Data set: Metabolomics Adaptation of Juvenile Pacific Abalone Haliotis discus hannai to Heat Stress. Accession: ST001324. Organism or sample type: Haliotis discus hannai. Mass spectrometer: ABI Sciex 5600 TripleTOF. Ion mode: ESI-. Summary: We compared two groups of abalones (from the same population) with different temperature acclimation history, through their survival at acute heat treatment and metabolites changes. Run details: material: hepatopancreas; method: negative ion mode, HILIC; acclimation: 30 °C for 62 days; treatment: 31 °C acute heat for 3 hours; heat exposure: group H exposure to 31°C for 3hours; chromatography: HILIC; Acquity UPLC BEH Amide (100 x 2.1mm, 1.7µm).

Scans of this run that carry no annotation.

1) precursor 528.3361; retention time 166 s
303.2325 : 100
259.2430 : 5
242.0759 : 3
224.0684 : 1

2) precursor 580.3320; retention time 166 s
303.2325 : 100
528.3077 : 69
530.3187 : 15
305.2424 : 11
304.2366 : 3
242.0803 : 2
259.2430 : 1

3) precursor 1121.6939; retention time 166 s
578.2953 : 100
528.3077 : 24
580.2943 : 5
1071.6382 : 3
579.2961 : 2
577.2887 : 2
526.3037 : 1
576.2795 : 1

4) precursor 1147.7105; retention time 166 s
578.3021 : 100
604.3091 : 66
528.3109 : 24
554.3253 : 18
606.3075 : 6
1121.6392 : 4
1097.6528 : 3
580.3011 : 3
526.2941 : 3
605.3251 : 2

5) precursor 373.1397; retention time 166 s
175.0741 : 100
145.0598 : 41
157.0633 : 15
41.9987 : 10
59.0136 : 10
275.0396 : 10
337.1147 : 10
373.1380 : 10
71.0104 : 5
80.9834 : 5

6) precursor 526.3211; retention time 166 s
301.2149 : 100
257.2244 : 15
242.0828 : 6
203.1759 : 2
224.0666 : 2

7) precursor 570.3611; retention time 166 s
281.2479 : 100
506.3287 : 100
295.2618 : 85
520.3442 : 75
283.2547 : 30
508.3387 : 28
293.2538 : 10
282.2552 : 8
518.3202 : 8
242.0894 : 4

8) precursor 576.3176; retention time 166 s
301.2149 : 100
526.2915 : 74
257.2289 : 4
242.0806 : 2

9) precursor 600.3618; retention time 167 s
301.2174 : 100
526.2915 : 91
257.2289 : 4
59.0136 : 3
242.0784 : 3

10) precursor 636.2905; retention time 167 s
301.2174 : 100
526.2980 : 66
92.9262 : 31
94.9241 : 30
257.2244 : 7
242.0806 : 2
59.0147 : 2
618.2667 : 2
79.9585 : 1
203.1980 : 1

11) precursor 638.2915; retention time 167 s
94.9241 : 100
96.9212 : 25
92.9275 : 12
602.3010 : 9
572.2930 : 6
586.2650 : 6
95.9717 : 3
116.9765 : 3
303.2304 : 3
316.0115 : 3

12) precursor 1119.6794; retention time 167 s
578.2893 : 100
576.2803 : 65
526.2915 : 35
528.3019 : 18
577.2895 : 11
1069.6255 : 5
527.2914 : 4
301.2149 : 2

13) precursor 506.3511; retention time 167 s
281.2456 : 100
242.0806 : 2

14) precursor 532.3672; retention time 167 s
335.2930 : 100
301.2174 : 9
480.3058 : 2
255.2314 : 2
214.0442 : 2
257.2312 : 1

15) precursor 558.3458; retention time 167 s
281.2479 : 100
506.3224 : 65
508.3291 : 9
283.2524 : 4
282.2505 : 4
335.3007 : 3
242.0762 : 2

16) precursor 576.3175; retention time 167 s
301.2149 : 100
526.2915 : 83
257.2267 : 5
242.0784 : 2

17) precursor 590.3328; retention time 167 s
301.2174 : 100
526.2915 : 71
315.2326 : 9
540.3077 : 6
257.2267 : 5
242.0806 : 1

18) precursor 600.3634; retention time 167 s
301.2149 : 100
526.2915 : 82
257.2244 : 4
242.0762 : 3
59.0147 : 3

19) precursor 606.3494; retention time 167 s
301.2174 : 100
526.2947 : 78
329.2451 : 36
554.3194 : 27
556.3328 : 12
331.2575 : 6
257.2289 : 6
532.3375 : 3
330.2454 : 3
242.0828 : 2

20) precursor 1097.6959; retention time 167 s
576.2803 : 100
556.3130 : 86
526.2883 : 27
506.3224 : 21
1047.6465 : 7
554.3260 : 3
329.2527 : 2
557.3277 : 2
281.2432 : 1

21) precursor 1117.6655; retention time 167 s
576.2803 : 100
526.2915 : 21
556.3096 : 3
1067.5996 : 2

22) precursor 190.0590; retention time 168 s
144.0493 : 100
106.9826 : 67
128.0468 : 67
147.0314 : 67
63.9614 : 33
79.9609 : 33
80.9593 : 33
89.9990 : 33
92.0341 : 33
119.0418 : 33

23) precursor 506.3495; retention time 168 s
281.2477 : 100
242.0760 : 2

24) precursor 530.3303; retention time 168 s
255.2311 : 100
480.3053 : 74
305.2499 : 8
281.2453 : 7
242.0760 : 4
333.2731 : 4
304.2343 : 2
168.0411 : 1

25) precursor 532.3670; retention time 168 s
335.2926 : 100
255.2289 : 6
480.3053 : 4
214.0460 : 2

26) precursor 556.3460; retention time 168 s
281.2477 : 100
506.3187 : 70
335.2901 : 1
279.2339 : 1
242.0760 : 1

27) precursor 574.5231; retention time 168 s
281.2453 : 100
506.3250 : 84
504.2969 : 2
279.2269 : 2
242.0804 : 1
299.1937 : 1

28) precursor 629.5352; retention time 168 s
138.0314 : 100
329.2473 : 80
330.2527 : 80
555.3251 : 80
227.2053 : 40
554.3122 : 40
591.3282 : 40
627.5746 : 40
87.0099 : 20
106.9855 : 20

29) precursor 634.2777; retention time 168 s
92.9261 : 100
629.5053 : 29
560.3669 : 27
335.2926 : 7
584.2586 : 6
582.3511 : 4
112.9564 : 3
301.2195 : 3
526.2910 : 3
558.1635 : 3

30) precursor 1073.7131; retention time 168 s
532.3402 : 100
578.2854 : 10
530.3124 : 6
560.3635 : 4
335.2849 : 3
480.2991 : 3
526.2878 : 3
552.2693 : 2
554.2891 : 2
577.2889 : 2

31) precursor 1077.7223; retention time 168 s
556.3157 : 100
506.3250 : 28
532.3370 : 20
1073.6636 : 14
558.3129 : 5
1027.6732 : 5
504.3033 : 3
555.2953 : 3
335.2875 : 2
554.2957 : 2

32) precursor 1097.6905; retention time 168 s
576.2865 : 100
556.3157 : 97
526.2878 : 25
506.3250 : 20
1047.6317 : 5
578.2820 : 4
504.3096 : 2
577.2855 : 2
554.2990 : 1
555.3085 : 1

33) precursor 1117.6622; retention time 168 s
576.2831 : 100
526.2910 : 25
556.3190 : 4
1067.6031 : 3

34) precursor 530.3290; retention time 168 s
255.2311 : 100
480.3022 : 68
333.2783 : 9
242.0782 : 4

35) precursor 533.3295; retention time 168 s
336.2970 : 100
335.2926 : 17
255.2334 : 9
480.3114 : 9
481.3098 : 7
256.2357 : 5
214.0481 : 2
196.0344 : 1

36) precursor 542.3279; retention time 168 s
267.2321 : 100
336.2970 : 60
492.3044 : 44
335.2901 : 11
533.3458 : 11
481.3098 : 4
256.2312 : 3
193.9837 : 2
242.0760 : 2
255.2334 : 2

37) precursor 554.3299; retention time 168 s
279.2316 : 100
504.3064 : 67
255.2289 : 3
480.3022 : 3
242.0738 : 2
277.2133 : 1

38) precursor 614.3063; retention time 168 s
279.2292 : 100
504.3096 : 84
92.9274 : 23
94.9227 : 12
255.2311 : 6
480.2991 : 5
568.2754 : 5
152.9968 : 5
277.2157 : 4
578.2753 : 3

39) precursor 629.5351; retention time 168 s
138.0314 : 100
555.3152 : 55
627.5464 : 44
78.9625 : 22
92.9247 : 22
108.9069 : 22
227.0719 : 22
303.2277 : 22
330.2476 : 22
568.2720 : 22

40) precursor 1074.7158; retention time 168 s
629.5053 : 100
533.3361 : 38
532.3434 : 26
554.2990 : 18
555.3118 : 11
578.2888 : 10
579.2929 : 10
504.2906 : 8
531.3096 : 8
505.3168 : 6

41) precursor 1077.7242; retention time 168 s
556.3157 : 100
558.3162 : 37
506.3282 : 37
533.3491 : 15
504.3190 : 10
505.3168 : 10
554.3023 : 10
532.3370 : 8
555.3085 : 8
557.3304 : 8

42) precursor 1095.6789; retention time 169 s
576.2831 : 100
554.2990 : 71
504.3033 : 35
526.2943 : 25
556.3025 : 9
1045.5995 : 7
1077.6504 : 6
502.3013 : 3
552.2826 : 3
578.2854 : 3

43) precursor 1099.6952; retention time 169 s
578.2719 : 100
558.3096 : 55
556.3190 : 50
526.2845 : 43
506.3218 : 36
576.2798 : 35
554.2990 : 34
577.2821 : 23
580.3046 : 21
528.3014 : 17

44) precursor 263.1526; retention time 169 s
116.0706 : 100
222.9801 : 67
59.0135 : 33
73.0341 : 33
79.9596 : 33
91.0593 : 33
96.9612 : 33
106.0326 : 33
126.0020 : 33
127.0912 : 33

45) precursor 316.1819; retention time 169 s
130.0854 : 100
143.1214 : 100
187.1052 : 100
214.1508 : 100
272.1707 : 100
75.0073 : 67
113.0235 : 67
116.0495 : 67
129.1032 : 67
139.1149 : 67

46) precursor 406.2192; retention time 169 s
376.1921 : 100
164.0698 : 53
186.1242 : 42
210.1268 : 42
277.1524 : 32
290.1834 : 32
332.1886 : 32
370.2168 : 32
388.1865 : 32
128.0324 : 21

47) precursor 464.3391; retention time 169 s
196.0363 : 100
140.0097 : 65
403.2536 : 36
78.9612 : 29
267.2756 : 29
128.0356 : 22
197.9752 : 15
224.0684 : 15
239.2353 : 15
364.2813 : 15

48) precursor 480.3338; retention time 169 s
255.2287 : 100
464.3083 : 36
122.9697 : 3
193.9777 : 3
196.0383 : 3
224.0684 : 3
242.0890 : 3
87.9708 : 2
124.9913 : 2
140.0114 : 2

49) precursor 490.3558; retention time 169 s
196.0363 : 100
140.0097 : 32
78.9575 : 27
293.2798 : 23
429.2787 : 21

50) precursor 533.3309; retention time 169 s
336.2968 : 100
490.3231 : 45
335.2924 : 24
481.3096 : 22
256.2333 : 17
255.2355 : 8
293.2846 : 3
196.0402 : 2
483.3126 : 2
214.0521 : 2

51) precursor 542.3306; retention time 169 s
267.2319 : 100
492.3073 : 57
336.2942 : 11
242.0824 : 3
335.2976 : 2
481.3219 : 2
256.2401 : 1
533.3455 : 1

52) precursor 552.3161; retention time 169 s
277.2155 : 100
502.2916 : 57
267.2296 : 3
492.3041 : 2
242.0824 : 2
275.2000 : 2
253.2189 : 1

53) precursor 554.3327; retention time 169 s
279.2314 : 100
504.3062 : 79
277.2155 : 4
502.2947 : 3
242.0781 : 2
255.2310 : 1
480.3050 : 1

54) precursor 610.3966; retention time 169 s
504.3030 : 100
279.2314 : 99
560.3632 : 14
502.2947 : 7
558.3558 : 6
335.2950 : 5
277.2132 : 4
92.9301 : 3
480.3081 : 3
357.2773 : 2

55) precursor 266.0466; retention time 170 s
136.0064 : 100
206.0098 : 45
150.0250 : 18
135.0314 : 14
162.0259 : 14
79.9596 : 11
80.9655 : 11
106.9825 : 7
124.0050 : 7
161.0489 : 7

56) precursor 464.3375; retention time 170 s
196.0383 : 100
78.9587 : 30
267.2641 : 27
140.0114 : 25
403.2621 : 16
122.0023 : 3
152.9932 : 3
297.1503 : 3

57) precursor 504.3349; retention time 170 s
279.2314 : 100
307.2590 : 40
464.3114 : 26
196.0383 : 7
140.0097 : 2
224.0684 : 2
242.0802 : 2
78.9587 : 2
214.0480 : 2
277.2108 : 2

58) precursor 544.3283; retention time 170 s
267.2319 : 100
492.3073 : 78
279.2338 : 32
269.2412 : 21
494.3299 : 12
307.2590 : 9
268.2391 : 6
242.0824 : 5
168.0392 : 3
275.2046 : 3

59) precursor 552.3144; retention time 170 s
277.2155 : 100
502.2916 : 65
275.2000 : 4
242.0759 : 2
500.2779 : 2

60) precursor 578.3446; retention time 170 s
279.2314 : 100
504.3062 : 67
277.2155 : 65
303.2324 : 57
528.3076 : 48
502.2884 : 42
301.2144 : 34
526.2907 : 25
59.0135 : 8
500.2747 : 5

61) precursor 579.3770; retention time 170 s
505.3102 : 100
279.2314 : 92
280.2350 : 85
529.3029 : 61
302.2177 : 53
304.2366 : 52
527.2938 : 52
303.2349 : 49
504.3062 : 45
528.3044 : 35

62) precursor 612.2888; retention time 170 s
92.9260 : 100
94.9240 : 78
560.3699 : 22
527.2906 : 20
505.3165 : 14
529.3126 : 14
280.2491 : 11
304.2341 : 11
335.2924 : 11
96.9224 : 8

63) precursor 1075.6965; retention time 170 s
554.2855 : 100
556.3088 : 89
555.3016 : 28
504.3062 : 19
557.3003 : 19
558.3026 : 19
560.3699 : 19
580.2942 : 19
92.9287 : 9
94.9226 : 9

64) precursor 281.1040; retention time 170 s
41.9987 : 100
135.0300 : 75
161.0457 : 15
110.0289 : 11
200.0572 : 11
100.0380 : 8
243.1752 : 8
111.0218 : 6
140.0366 : 6
172.9904 : 6

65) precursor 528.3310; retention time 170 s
331.2628 : 100
253.2194 : 36
478.2939 : 20
214.0463 : 2
287.2684 : 1
140.0117 : 1
242.0764 : 1

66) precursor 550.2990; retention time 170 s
275.2005 : 100
500.2789 : 47
331.2602 : 4
242.0764 : 2
231.2097 : 1
253.2127 : 1

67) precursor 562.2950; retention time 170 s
275.2005 : 100
500.2757 : 69
512.2785 : 11
287.2041 : 7
502.2800 : 3
231.2033 : 2
242.0895 : 2
243.2125 : 2
277.2090 : 2
474.2609 : 2

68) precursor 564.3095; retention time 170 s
514.2843 : 100
289.2129 : 89
287.2113 : 36
512.2753 : 36
288.2005 : 27
490.3396 : 27
120.0176 : 18
265.2216 : 18
309.2754 : 18
504.3134 : 18

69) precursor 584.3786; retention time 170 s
534.3564 : 100
309.2804 : 25
224.0709 : 2
532.3345 : 1

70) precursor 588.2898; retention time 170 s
534.3531 : 100
309.2853 : 17
536.3626 : 13
92.9249 : 7
311.2805 : 2
94.9255 : 2
502.3020 : 2
528.3022 : 2
532.3442 : 2
538.3465 : 2

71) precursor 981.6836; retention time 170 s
464.3123 : 100
465.3091 : 7
466.3069 : 4
462.8629 : 3
536.3658 : 3
677.6470 : 3
695.9911 : 3
331.2602 : 1
333.2762 : 1
458.2307 : 1

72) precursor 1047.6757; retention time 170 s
530.3002 : 100
552.2734 : 75
502.2926 : 52
464.3123 : 35
554.2832 : 32
480.3029 : 22
532.3085 : 19
528.2990 : 17
981.6470 : 16
478.2969 : 13

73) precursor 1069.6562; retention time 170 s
552.2834 : 100
502.2957 : 28
554.2899 : 21
500.2726 : 13
550.2640 : 8
1019.5906 : 4
553.2713 : 4
551.2733 : 4
1047.6560 : 3
501.2852 : 2

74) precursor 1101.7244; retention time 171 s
552.2900 : 100
584.3444 : 46
502.2831 : 25
534.3564 : 21
586.3605 : 13
500.2569 : 10
550.2640 : 10
554.3064 : 10
1069.6030 : 10
501.2663 : 8

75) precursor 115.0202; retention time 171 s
42.0015 : 100
97.9505 : 8
72.0075 : 6

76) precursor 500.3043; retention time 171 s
303.2330 : 100
259.2411 : 4
214.0484 : 3
275.1982 : 2

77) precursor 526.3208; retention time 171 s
329.2478 : 100
303.2330 : 14
214.0463 : 3
285.2593 : 3
196.0387 : 1
259.2434 : 1

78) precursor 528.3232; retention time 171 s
253.2171 : 100
478.2939 : 45
331.2628 : 35
329.2503 : 13
330.2455 : 2
242.0786 : 2
303.2306 : 2
214.0484 : 1

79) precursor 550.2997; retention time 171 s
275.2029 : 100
500.2757 : 53
242.0764 : 2
478.2908 : 2
253.2149 : 1
231.2118 : 1

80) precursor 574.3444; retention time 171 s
275.2005 : 100
500.2789 : 64
59.0125 : 3
242.0851 : 3
231.2097 : 1

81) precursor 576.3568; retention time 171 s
277.2161 : 100
502.2926 : 78
526.2885 : 21
301.2151 : 21
275.2005 : 14
500.2726 : 12
242.0807 : 7
59.0158 : 5
276.1969 : 3
168.0395 : 2

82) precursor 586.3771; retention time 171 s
534.3564 : 100
309.2779 : 32
536.3561 : 14
502.2894 : 11
277.2161 : 8
92.9289 : 4
311.2854 : 3
526.2789 : 3
301.2199 : 2
310.2771 : 2

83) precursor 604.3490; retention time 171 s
554.3229 : 100
329.2452 : 24
224.0709 : 2
534.3531 : 1

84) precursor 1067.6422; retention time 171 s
550.2673 : 100
552.2768 : 98
554.3295 : 78
556.3331 : 43
502.2863 : 37
329.2427 : 33
500.2726 : 33
331.2576 : 14
551.2700 : 9
532.3377 : 7

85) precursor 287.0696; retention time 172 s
135.0316 : 100
251.0792 : 61
161.0473 : 9
92.0261 : 1

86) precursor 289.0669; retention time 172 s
135.0299 : 100
251.0770 : 74
161.0455 : 14
253.0806 : 2
108.0186 : 2
92.0248 : 1

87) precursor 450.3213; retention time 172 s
196.0365 : 100
140.0082 : 32
253.2505 : 29
78.9588 : 19
389.2426 : 15
251.0792 : 14
135.0299 : 13
152.9951 : 3
121.9962 : 2
161.0455 : 2

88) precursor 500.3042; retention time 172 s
303.2328 : 100
259.2410 : 4
214.0482 : 2

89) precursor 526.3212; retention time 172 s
329.2475 : 100
303.2328 : 35
285.2615 : 3
214.0503 : 2
196.0385 : 1
251.1972 : 1
500.2785 : 1
259.2455 : 1

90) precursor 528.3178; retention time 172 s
253.2169 : 100
478.2935 : 42
329.2475 : 15
331.2599 : 10
303.2303 : 6
242.0849 : 2
224.0687 : 2
330.2453 : 1
251.1972 : 1

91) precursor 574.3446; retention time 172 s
275.2003 : 100
500.2754 : 55
253.2169 : 38
478.2904 : 22
303.2328 : 12
59.0136 : 5
331.2574 : 5
242.0784 : 4
224.0645 : 1
168.0430 : 1

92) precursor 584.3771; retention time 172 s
534.3527 : 100
528.3115 : 58
532.3406 : 45
309.2752 : 26
303.2279 : 20
307.2643 : 15
224.0687 : 4
526.2914 : 2
329.2501 : 2
242.0784 : 1

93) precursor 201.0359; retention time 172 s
41.9987 : 100
115.0134 : 19
72.0086 : 6
97.0056 : 5
59.0265 : 2
69.0103 : 1
87.0231 : 1
114.0359 : 1
79.9610 : 1
165.0633 : 1

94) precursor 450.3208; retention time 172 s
196.0365 : 100
253.2550 : 31
140.0116 : 29
78.9576 : 17
389.2453 : 14
152.9951 : 4
96.9613 : 2
407.2401 : 2

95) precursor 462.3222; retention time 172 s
196.0365 : 100
450.2991 : 53
140.0082 : 32
78.9588 : 22
401.2445 : 22
265.2534 : 19
253.2527 : 7
389.2370 : 4
166.0288 : 3
204.0843 : 3

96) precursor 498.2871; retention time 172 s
301.2148 : 100
257.2266 : 11
214.0482 : 4
203.1819 : 2
196.0346 : 1

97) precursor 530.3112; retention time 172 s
301.2148 : 100
253.2147 : 90
478.2904 : 48
255.2313 : 23
480.2994 : 18
257.2221 : 15
305.2378 : 5
254.2242 : 4
498.2626 : 4
214.0421 : 4

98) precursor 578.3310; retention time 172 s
528.3082 : 100
303.2303 : 40
526.2881 : 11
301.2148 : 6
224.0687 : 4
242.0762 : 1

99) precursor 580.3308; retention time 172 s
528.3018 : 100
303.2328 : 45
530.3160 : 34
506.3190 : 12
305.2403 : 10
281.2478 : 6
526.2817 : 5
224.0687 : 5
304.2296 : 2
301.2148 : 1

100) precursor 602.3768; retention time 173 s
528.3050 : 100
303.2303 : 50
530.3224 : 12
59.0146 : 5
506.3285 : 4
305.2403 : 3
224.0729 : 2
301.2148 : 2
457.2321 : 2
552.3027 : 2

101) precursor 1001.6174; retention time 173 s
500.2722 : 100
528.3082 : 5
303.2303 : 5
501.2691 : 3
502.2796 : 3
499.2669 : 2
498.2657 : 2

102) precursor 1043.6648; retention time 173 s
500.2722 : 100
498.2563 : 7
501.2817 : 6
502.2827 : 5
303.2303 : 3
499.2763 : 2
550.2702 : 1

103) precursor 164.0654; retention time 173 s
106.0299 : 100
41.9996 : 35
149.0337 : 14
121.0528 : 9
66.0107 : 8
147.0298 : 7
41.0164 : 7
92.0275 : 3
63.9626 : 2
67.0331 : 2

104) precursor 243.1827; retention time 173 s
96.9585 : 100
138.9677 : 41
80.9631 : 12
130.0841 : 9
79.9585 : 7
59.0147 : 4
199.1796 : 4
106.0284 : 3
182.1524 : 3
85.0289 : 2

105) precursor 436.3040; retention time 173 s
196.0366 : 100
239.2357 : 44
140.0100 : 43
78.9576 : 22
375.2339 : 17
96.9572 : 6
240.1299 : 6
393.2454 : 3
153.0004 : 2
243.0195 : 2

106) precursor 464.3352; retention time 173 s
196.0366 : 100
436.2840 : 73
140.0100 : 19
239.2378 : 19
78.9576 : 12
197.9716 : 8
265.2558 : 8
267.2760 : 8
375.2230 : 8
403.2571 : 8

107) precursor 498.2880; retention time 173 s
301.2174 : 100
257.2267 : 12
214.0483 : 3
203.1800 : 2
196.0366 : 1

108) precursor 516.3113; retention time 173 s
301.2174 : 100
241.2156 : 25
257.2267 : 15
466.2916 : 10
214.0504 : 3
498.2628 : 2
203.1780 : 2
239.1987 : 2
196.0366 : 1

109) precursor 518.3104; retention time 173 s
241.2156 : 100
466.2885 : 65
468.2874 : 6
243.2255 : 5
304.2371 : 5
168.0431 : 3
195.9815 : 3
224.0730 : 3
239.2009 : 3
242.0763 : 3

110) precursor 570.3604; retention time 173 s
520.3378 : 100
295.2618 : 46
518.3138 : 4
224.0708 : 3
241.2199 : 3
242.0719 : 2
293.2514 : 2
431.2732 : 2
466.3098 : 2
520.6168 : 2

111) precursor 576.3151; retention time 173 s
526.2916 : 100
301.2174 : 43
224.0666 : 3
257.2267 : 3
242.0784 : 1

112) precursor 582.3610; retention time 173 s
526.2916 : 100
532.3408 : 96
301.2149 : 43
307.2595 : 30
530.3195 : 29
305.2502 : 18
508.3418 : 14
224.0666 : 7
283.2642 : 3
564.2297 : 2

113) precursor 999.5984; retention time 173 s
498.2565 : 100
500.2724 : 88
499.2608 : 24
532.3375 : 9
301.2149 : 7
307.2595 : 6
530.3162 : 4
478.2875 : 4
508.3292 : 3
303.2304 : 2

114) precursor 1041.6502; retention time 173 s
498.2628 : 100
500.2724 : 92
499.2639 : 27
301.2198 : 4
303.2354 : 4
302.2133 : 2
999.5330 : 2
214.0483 : 2
498.7240 : 2
501.2693 : 2

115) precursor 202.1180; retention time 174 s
164.0592 : 100
41.9987 : 38
97.0014 : 19
106.0270 : 19
121.0497 : 18
149.0354 : 17
43.0212 : 17
130.0889 : 14
147.0298 : 10
115.0165 : 7

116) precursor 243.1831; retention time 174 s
96.9585 : 100
138.9710 : 36
80.9657 : 11
79.9572 : 8
130.0873 : 7
199.1776 : 6
59.0136 : 5
225.0079 : 3
129.1002 : 2
182.9936 : 2

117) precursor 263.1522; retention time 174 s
115.0903 : 100
91.0567 : 17
96.9585 : 17
147.0469 : 17
164.0754 : 13
41.9996 : 9
79.9560 : 9
103.0571 : 9
130.0905 : 9
138.9726 : 9

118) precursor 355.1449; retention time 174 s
115.0496 : 100
159.0792 : 39
73.0403 : 23
142.9686 : 16
79.9572 : 8
114.0284 : 8
126.0038 : 8
140.9711 : 8
171.0697 : 8
243.0919 : 8
